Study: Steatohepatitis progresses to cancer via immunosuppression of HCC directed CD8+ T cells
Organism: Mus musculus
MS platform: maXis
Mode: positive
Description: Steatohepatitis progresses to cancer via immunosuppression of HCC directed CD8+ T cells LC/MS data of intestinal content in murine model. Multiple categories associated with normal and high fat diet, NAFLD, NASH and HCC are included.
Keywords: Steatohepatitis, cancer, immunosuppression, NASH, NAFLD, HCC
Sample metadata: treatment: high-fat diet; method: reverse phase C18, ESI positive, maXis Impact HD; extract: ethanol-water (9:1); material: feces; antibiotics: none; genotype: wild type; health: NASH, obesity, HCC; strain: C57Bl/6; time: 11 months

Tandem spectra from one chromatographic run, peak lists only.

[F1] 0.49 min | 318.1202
(123.045,6);(129.101,3);(130.088,6);(136.077,17);(137.047,100);(138.049,8);(143.117,3);(147.113,3);(165.055,23);(182.083,48);(183.084,11);(189.123,6)

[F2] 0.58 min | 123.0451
(80.051,3);(95.049,23);(98.973,3);(105.072,5);(123.045,100)

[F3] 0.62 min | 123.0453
(94.072,7);(95.051,22);(96.047,9);(111.019,12);(123.046,100)

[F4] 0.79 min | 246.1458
(84.085,53);(86.097,84);(101.071,65);(112.120,39);(116.070,46);(118.087,74);(120.083,37);(128.080,35);(129.066,36);(129.103,100);(138.935,41);(147.080,37);(147.112,47);(155.961,36);(158.089,42);(173.136,42);(176.027,37);(203.047,38);(204.979,39);(225.119,71);(229.034,44);(236.174,39)

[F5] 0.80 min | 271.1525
(84.081,12);(116.072,7);(127.089,5);(129.070,5);(129.102,6);(130.085,14);(141.111,5);(147.112,10);(153.071,6);(169.089,6);(199.105,15);(200.056,8);(225.099,7);(228.987,6);(231.134,5);(241.036,6);(243.194,5);(255.148,9);(256.259,5);(263.178,6);(265.134,5);(271.153,100)

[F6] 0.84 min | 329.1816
(84.084,17);(100.080,10);(101.077,6);(116.074,11);(129.103,18);(187.109,100);(187.141,6);(188.112,14);(196.062,10);(197.096,8);(204.132,7);(224.143,6);(231.026,6);(232.102,8);(265.257,6);(268.982,6);(293.114,8);(293.161,6);(304.107,5);(311.295,12);(313.191,6);(329.183,43)

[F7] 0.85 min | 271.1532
(84.082,5);(121.064,2);(129.102,5);(137.061,2);(141.104,5);(147.115,7);(170.099,2);(179.084,2);(181.100,4);(183.094,4);(188.000,3);(199.107,12);(200.109,4);(203.047,3);(216.014,3);(218.150,8);(222.149,3);(227.105,17);(228.153,2);(234.988,3);(247.022,3);(271.152,100)

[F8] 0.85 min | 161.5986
(97.967,4);(103.058,4);(105.047,8);(112.088,5);(116.069,20);(116.092,7);(120.027,4);(120.052,5);(120.082,100);(121.085,4);(130.098,3);(132.080,15);(142.968,4);(143.014,6);(143.956,6);(153.084,11);(159.076,6)

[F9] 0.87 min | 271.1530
(107.051,4);(110.073,5);(129.105,8);(130.086,8);(138.047,4);(141.098,5);(147.112,7);(155.122,5);(173.091,9);(182.082,8);(199.105,9);(200.105,7);(210.101,5);(218.152,6);(219.175,5);(227.105,11);(228.101,4);(239.071,4);(259.948,6);(262.148,5);(269.114,5);(271.152,100)

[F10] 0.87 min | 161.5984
(93.071,10);(98.977,20);(100.982,10);(116.075,7);(117.074,7);(118.068,9);(120.083,100);(121.082,7);(127.074,7);(128.986,9);(130.096,9);(132.079,16);(143.958,6);(146.059,6);(151.042,16);(153.058,8);(153.083,20);(157.109,7);(158.092,13)

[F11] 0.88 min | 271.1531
(84.083,7);(101.072,5);(129.103,6);(130.084,5);(136.061,4);(136.078,8);(137.049,9);(141.104,4);(147.110,5);(169.096,5);(173.095,4);(175.117,6);(181.096,4);(199.103,14);(200.109,5);(218.145,3);(224.105,4);(225.089,4);(227.104,15);(249.006,4);(264.181,4);(271.153,100)

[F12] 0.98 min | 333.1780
(86.097,100);(118.085,41);(130.089,29);(145.062,52);(147.078,46);(159.030,29);(159.095,37);(180.132,29);(188.105,51);(200.072,31);(200.135,31);(205.120,58);(215.101,69);(216.101,90);(228.135,47);(229.120,39);(242.033,31);(291.070,32);(298.148,32);(323.109,36);(331.194,58);(331.258,39)

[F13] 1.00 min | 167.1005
(84.078,19);(84.962,100);(95.050,18);(115.059,18);(121.010,15);(125.075,22);(125.092,18);(125.986,87);(130.066,32);(130.085,16);(131.953,19);(132.083,36);(142.059,14);(142.983,16);(143.996,36);(144.083,56);(147.115,17);(149.014,16);(159.093,29);(161.980,12);(162.005,24);(167.099,67)

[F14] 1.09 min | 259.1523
(84.047,31);(85.056,16);(86.098,89);(98.000,16);(98.975,31);(129.101,37);(130.086,43);(141.004,15);(147.112,100);(158.995,43);(171.110,26);(173.091,19);(174.987,23);(175.123,25);(177.008,43);(215.203,23);(219.015,19);(237.025,21);(240.099,23);(242.112,17);(250.146,18);(254.177,16)

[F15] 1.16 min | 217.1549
(84.080,3);(86.098,5);(103.056,2);(118.085,6);(130.090,3);(132.104,7);(132.960,7);(150.966,3);(155.977,6);(156.980,2);(171.151,3);(173.128,16);(173.985,12);(174.971,2);(184.131,2);(192.992,2);(193.055,3);(199.122,2);(201.128,4);(204.134,2);(210.994,3);(217.154,100)

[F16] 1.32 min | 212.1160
(84.080,7);(103.047,5);(110.065,8);(115.083,5);(120.080,63);(121.068,6);(125.034,5);(127.074,5);(129.093,6);(132.963,9);(141.106,11);(143.996,7);(147.116,7);(148.972,6);(152.961,5);(153.054,6);(185.115,6);(195.122,16);(199.107,6);(203.111,5);(207.050,5);(212.115,100)

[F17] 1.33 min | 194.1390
(86.098,75);(98.980,21);(100.992,13);(102.046,15);(114.103,15);(129.989,13);(134.993,16);(135.044,19);(150.971,18);(153.981,14);(158.990,15);(164.987,22);(170.979,14);(171.990,34);(172.988,13);(173.979,20);(174.975,15);(175.122,75);(179.980,13);(186.119,15);(186.137,16);(194.135,100)

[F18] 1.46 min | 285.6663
(84.084,10);(116.072,19);(131.082,61);(141.104,33);(147.115,22);(152.050,10);(159.079,65);(160.083,12);(169.099,33);(187.109,60);(195.087,10);(197.131,10);(201.096,15);(207.141,19);(226.155,17);(232.057,11);(244.167,58);(257.248,20);(281.813,13);(282.145,15);(284.115,12);(284.158,100)

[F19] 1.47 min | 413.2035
(116.956,4);(181.100,8);(187.108,100);(188.109,5);(196.074,4);(199.108,15);(201.092,4);(209.093,6);(227.099,17);(241.080,4);(244.164,4);(245.156,4);(257.049,4);(259.150,6);(268.082,4);(273.054,4);(287.993,5);(297.125,4);(317.141,4);(321.205,5);(373.219,6);(413.201,64)

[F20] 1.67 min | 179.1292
(84.083,20);(86.098,100);(119.052,5);(129.101,14);(130.088,18);(147.114,23);(151.103,5);(165.065,3);(179.130,73)

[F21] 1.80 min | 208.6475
(84.083,13);(86.098,21);(101.107,5);(110.071,5);(120.084,6);(126.021,5);(129.103,100);(130.047,4);(130.086,13);(130.102,8);(131.089,4);(143.121,14);(147.112,36);(149.059,5);(152.105,4);(157.099,12);(175.118,5);(180.138,17);(186.120,7);(195.145,4);(201.120,5);(205.120,4)

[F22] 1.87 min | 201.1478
(86.098,100);(116.072,7);(130.099,4);(133.098,4);(156.116,8);(158.092,7);(175.119,43);(176.122,4);(199.180,4);(201.148,61)

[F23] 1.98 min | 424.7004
(84.083,5);(86.098,9);(102.056,5);(120.082,100);(121.085,8);(129.068,5);(129.102,21);(136.077,6);(147.115,7);(158.092,5);(173.127,4);(175.120,8);(191.118,28);(219.115,29);(255.144,14);(272.171,7);(343.209,12);(415.231,4);(422.242,7);(422.754,7);(423.190,8);(424.699,88)

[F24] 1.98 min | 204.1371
(84.083,11);(86.098,32);(103.053,3);(120.082,100);(121.085,8);(129.102,11);(130.086,26);(131.092,3);(145.066,3);(146.062,14);(147.112,24);(181.046,4);(181.070,3);(188.071,36);(204.137,64)

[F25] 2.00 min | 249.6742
(84.082,4);(86.098,100);(87.100,3);(116.073,6);(120.080,4);(130.088,5);(147.114,7);(155.070,3);(158.095,9);(159.097,4);(175.119,36);(176.123,5);(185.074,6);(199.181,60);(227.175,26);(232.096,3);(248.102,6);(248.169,4)

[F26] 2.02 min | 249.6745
(84.046,14);(84.082,20);(86.098,100);(110.072,16);(120.080,9);(129.101,8);(130.088,13);(144.081,13);(147.115,22);(156.078,8);(158.096,9);(170.065,8);(175.120,33);(176.120,9);(177.103,7);(196.144,7);(199.181,29);(212.123,11);(227.178,15);(232.102,10);(242.168,9);(248.172,7)

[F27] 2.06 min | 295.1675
(84.046,17);(84.083,19);(86.098,100);(87.100,8);(110.073,8);(120.082,42);(129.068,16);(129.104,24);(136.076,12);(147.115,19);(166.084,26);(173.128,18);(175.120,12);(182.080,13);(183.114,9);(187.145,9);(208.059,29);(215.141,22);(223.108,13);(225.171,9);(226.117,10);(272.175,10)

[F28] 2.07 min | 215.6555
(84.083,17);(86.098,100);(129.104,24);(130.086,27);(132.961,3);(143.118,49);(147.114,31);(150.970,3);(171.113,9);(187.145,5);(191.974,4);(214.142,5)

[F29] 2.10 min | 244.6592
(84.082,23);(86.098,100);(88.042,11);(101.111,7);(116.073,13);(120.083,25);(129.101,32);(130.088,24);(139.086,7);(141.105,10);(147.115,9);(158.096,7);(159.097,7);(171.113,7);(175.117,15);(201.124,18);(204.133,11);(208.067,8);(222.169,8);(226.069,7);(227.137,7);(229.121,11)

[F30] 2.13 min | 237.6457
(86.098,100);(112.090,4);(115.055,4);(117.059,4);(120.084,6);(129.101,6);(130.065,6);(130.097,4);(133.091,3);(147.111,4);(159.093,20);(170.059,9);(170.095,4);(175.119,15);(198.087,6);(213.155,4)

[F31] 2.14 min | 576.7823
(86.099,8);(101.072,4);(110.073,4);(120.082,44);(129.101,7);(173.092,5);(176.107,12);(186.092,6);(187.109,4);(204.137,5);(217.082,9);(221.128,7);(229.155,6);(241.087,4);(242.148,4);(249.131,6);(313.111,4);(331.124,6);(444.209,6);(574.285,11);(574.350,9);(576.784,100)

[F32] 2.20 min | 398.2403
(86.098,100);(129.104,8);(169.096,9);(173.091,10);(173.132,10);(175.119,24);(186.121,8);(187.111,10);(195.115,9);(199.107,13);(199.181,86);(200.184,13);(215.142,9);(227.106,10);(227.176,73);(228.177,11);(285.158,20);(298.212,11);(383.198,10);(384.188,12);(396.218,10);(398.242,67)

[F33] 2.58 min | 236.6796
(84.082,83);(86.099,52);(89.068,18);(101.112,48);(118.085,15);(120.086,30);(129.003,20);(129.105,100);(130.104,19);(132.106,57);(135.046,16);(145.015,17);(151.039,15);(175.109,27);(186.054,19);(199.172,17);(210.041,16);(210.889,15);(211.147,16);(215.098,15);(221.097,15);(224.179,19)

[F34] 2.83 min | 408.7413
(86.098,56);(120.082,12);(131.118,20);(169.135,10);(175.119,10);(197.129,6);(208.098,6);(214.157,11);(217.136,4);(225.125,10);(231.114,6);(242.150,77);(243.152,6);(288.169,6);(331.208,7);(352.199,9);(389.219,17);(390.224,4);(400.228,12);(400.726,6);(407.231,4);(408.742,100)

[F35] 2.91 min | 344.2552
(84.082,10);(86.098,74);(118.088,12);(120.084,39);(129.103,21);(132.104,28);(138.060,11);(157.135,10);(185.166,59);(186.170,14);(191.117,15);(199.181,52);(211.145,11);(213.160,100);(227.138,12);(227.175,56);(231.175,19);(244.170,11);(245.187,22);(342.241,49);(342.723,13);(344.252,85)

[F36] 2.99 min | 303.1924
(86.098,100);(116.073,12);(117.051,9);(120.081,23);(121.066,7);(121.088,8);(130.082,9);(143.120,32);(175.120,12);(176.124,9);(207.106,7);(227.068,8);(233.167,35);(234.167,11);(256.179,12);(260.175,8);(261.160,8);(266.201,8);(273.127,9);(275.091,11);(283.147,8);(303.194,12)

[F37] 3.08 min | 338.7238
(86.098,95);(87.105,14);(120.082,42);(129.105,22);(162.088,12);(163.041,14);(171.112,30);(181.066,12);(201.102,13);(208.063,100);(209.063,15);(219.211,13);(230.133,12);(231.148,12);(246.185,20);(249.104,14);(288.121,11);(304.197,12);(319.161,15);(322.164,11);(337.148,14);(338.726,81)

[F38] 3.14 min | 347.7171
(86.098,100);(87.102,4);(110.072,25);(120.083,4);(132.102,89);(133.106,7);(157.136,5);(178.135,18);(203.140,22);(204.141,3);(223.157,28);(224.157,4);(233.154,9);(247.151,4);(251.152,40);(252.154,6);(282.171,27);(283.176,4);(302.159,10);(344.169,8)

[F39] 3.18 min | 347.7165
(84.047,6);(86.098,100);(110.072,20);(116.071,4);(120.080,7);(132.103,77);(133.104,5);(138.065,6);(176.112,5);(178.135,10);(190.107,5);(203.139,30);(223.155,32);(233.138,4);(247.151,7);(251.151,44);(252.155,9);(268.179,5);(282.170,31);(302.160,6);(344.171,9);(347.717,5)

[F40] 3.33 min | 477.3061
(86.098,59);(120.082,9);(147.112,5);(155.081,16);(199.180,51);(200.184,9);(215.139,7);(218.150,5);(227.175,98);(228.180,14);(284.125,24);(307.678,7);(308.179,6);(340.261,33);(341.263,8);(364.222,31);(369.214,5);(397.205,16);(460.275,5);(468.250,6);(475.292,8);(477.306,100)

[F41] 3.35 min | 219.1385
(98.974,12);(130.067,9);(134.994,15);(135.087,10);(149.097,8);(151.135,12);(158.109,9);(159.047,11);(159.078,9);(163.079,16);(165.084,14);(177.089,68);(187.152,19);(190.136,18);(191.071,7);(191.101,7);(200.997,11);(203.154,15);(204.174,10);(208.090,12);(219.141,100)

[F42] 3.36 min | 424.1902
(86.096,8);(110.073,6);(120.080,4);(124.078,8);(132.101,3);(180.102,100);(181.106,11);(303.171,90);(304.173,13);(305.174,3);(377.137,5);(379.207,4);(424.189,9)

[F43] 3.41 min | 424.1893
(86.098,87);(110.071,34);(116.067,54);(120.082,87);(166.084,43);(180.103,100);(183.108,34);(195.092,36);(232.070,28);(263.113,28);(281.127,50);(303.172,55);(312.105,45);(327.126,90);(331.212,30);(341.153,34);(361.197,29);(400.184,30);(407.290,30);(413.196,32);(422.201,44);(422.258,30)

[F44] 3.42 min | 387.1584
(134.097,11);(180.102,100);(181.104,11);(305.186,24);(306.192,5)

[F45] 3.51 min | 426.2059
(86.097,11);(110.072,4);(116.074,9);(120.084,8);(135.104,4);(136.077,5);(138.090,5);(155.086,4);(159.119,5);(171.117,5);(180.102,100);(181.106,20);(211.148,6);(221.151,4);(229.158,5);(305.187,50);(306.198,5);(353.248,8);(371.262,20);(372.261,10);(389.271,19);(424.188,7)

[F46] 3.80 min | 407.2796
(86.097,12);(131.085,20);(147.119,14);(175.112,13);(193.121,15);(199.148,25);(201.166,16);(215.181,15);(251.178,14);(292.812,16);(329.120,15);(336.249,16);(353.208,16);(353.247,79);(354.249,14);(369.242,20);(371.262,100);(372.262,37);(388.225,13);(389.223,16);(389.266,52);(404.707,16)

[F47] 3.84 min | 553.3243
(84.047,13);(86.098,48);(120.083,61);(129.102,64);(136.074,14);(157.097,16);(169.136,14);(185.170,16);(217.135,16);(229.152,16);(245.128,20);(256.164,54);(305.173,13);(347.178,13);(425.745,100);(426.251,44);(475.279,49);(526.991,18);(550.322,15);(551.251,13);(551.319,17);(553.326,33)

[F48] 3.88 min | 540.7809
(84.084,22);(86.100,53);(120.082,58);(129.104,100);(130.054,28);(150.058,38);(159.089,36);(170.061,23);(180.076,23);(209.098,27);(227.135,33);(262.127,32);(344.171,26);(455.268,24);(482.237,24);(498.492,33);(537.393,92);(538.281,37);(538.311,26);(538.398,92);(538.783,30);(539.257,23)

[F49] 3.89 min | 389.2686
(121.100,13);(132.102,7);(155.083,9);(165.095,7);(173.128,10);(212.148,9);(225.128,9);(229.163,8);(292.168,11);(353.246,32);(354.242,7);(356.165,8);(370.140,7);(370.245,7);(370.763,7);(371.141,10);(371.260,62);(372.257,20);(377.231,7);(387.155,12);(387.247,17);(389.266,100)

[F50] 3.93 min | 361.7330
(86.098,81);(87.100,31);(110.072,29);(111.046,14);(121.071,13);(160.134,100);(161.139,18);(178.137,44);(214.171,14);(223.149,28);(230.119,16);(233.136,18);(247.157,20);(251.152,40);(252.157,20);(282.169,16);(283.179,13);(298.027,13);(304.222,18);(344.176,23);(348.843,13);(360.188,18)

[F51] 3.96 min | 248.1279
(105.072,8);(116.072,56);(116.988,7);(131.085,5);(148.989,6);(157.070,9);(161.008,7);(173.131,5);(184.987,5);(193.007,9);(202.124,21);(217.111,11);(218.086,6);(226.084,7);(230.119,6);(248.126,100)

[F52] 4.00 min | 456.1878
(86.098,16);(88.038,12);(120.081,9);(122.079,9);(129.103,10);(152.060,9);(156.096,8);(217.090,12);(221.141,8);(229.154,13);(271.132,9);(280.959,9);(284.130,8);(328.151,10);(377.659,9);(383.659,16);(397.194,11);(416.226,13);(439.871,8);(453.468,8);(454.206,16);(456.186,100)

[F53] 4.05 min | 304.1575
(79.056,4);(86.097,11);(87.032,5);(93.070,4);(109.105,5);(117.061,5);(154.126,8);(200.147,4);(207.120,5);(210.134,5);(223.144,6);(224.123,5);(244.137,4);(250.827,4);(258.116,7);(258.153,9);(284.224,5);(287.128,6);(288.136,6);(288.815,5);(302.203,7);(304.157,100)

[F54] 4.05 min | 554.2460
(86.097,14);(129.102,7);(201.124,4);(229.156,9);(305.197,4);(355.248,5);(470.265,7);(500.246,5);(518.221,15);(519.232,6);(536.230,15);(541.281,4);(547.274,4);(550.861,6);(551.240,4);(551.281,7);(551.341,4);(551.581,4);(551.798,4);(552.287,4);(552.388,5);(554.245,100)

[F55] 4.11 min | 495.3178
(86.098,13);(116.074,12);(120.082,13);(126.022,7);(173.057,13);(193.079,6);(213.124,100);(214.124,11);(235.119,7);(284.167,8);(285.154,8);(298.137,6);(302.106,9);(304.165,6);(312.197,9);(337.246,9);(339.872,8);(367.772,6);(382.139,7);(456.125,6);(479.283,8);(480.282,7)

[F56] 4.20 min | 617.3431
(86.098,42);(120.082,15);(129.106,27);(130.097,12);(187.075,27);(201.122,19);(223.149,12);(229.117,12);(300.157,37);(319.249,17);(419.221,12);(483.354,25);(501.375,21);(519.382,100);(520.379,23);(537.396,28);(553.294,23);(614.359,12);(615.333,28);(615.667,64);(615.831,17);(617.335,42)

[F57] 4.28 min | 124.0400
(99.945,7);(112.017,6);(118.923,7);(124.040,100)

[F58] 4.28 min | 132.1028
(75.937,15);(86.097,100);(87.885,9);(105.071,5);(108.990,8);(132.101,61)

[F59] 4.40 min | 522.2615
(86.098,50);(104.053,54);(120.082,58);(129.101,16);(130.064,15);(159.094,62);(166.087,32);(215.148,13);(231.085,15);(276.103,46);(306.163,14);(395.173,16);(423.175,28);(435.270,16);(436.271,20);(439.717,26);(450.231,18);(450.739,27);(498.493,13);(513.259,14);(520.284,14);(522.264,100)

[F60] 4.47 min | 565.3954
(86.098,7);(120.082,6);(175.118,7);(228.143,5);(275.173,4);(337.250,8);(407.196,10);(412.288,8);(425.198,13);(426.202,7);(443.211,12);(444.212,7);(470.284,9);(523.169,11);(524.154,4);(541.178,35);(542.180,9);(545.198,4);(563.332,4);(563.367,6);(563.623,5);(565.397,100)
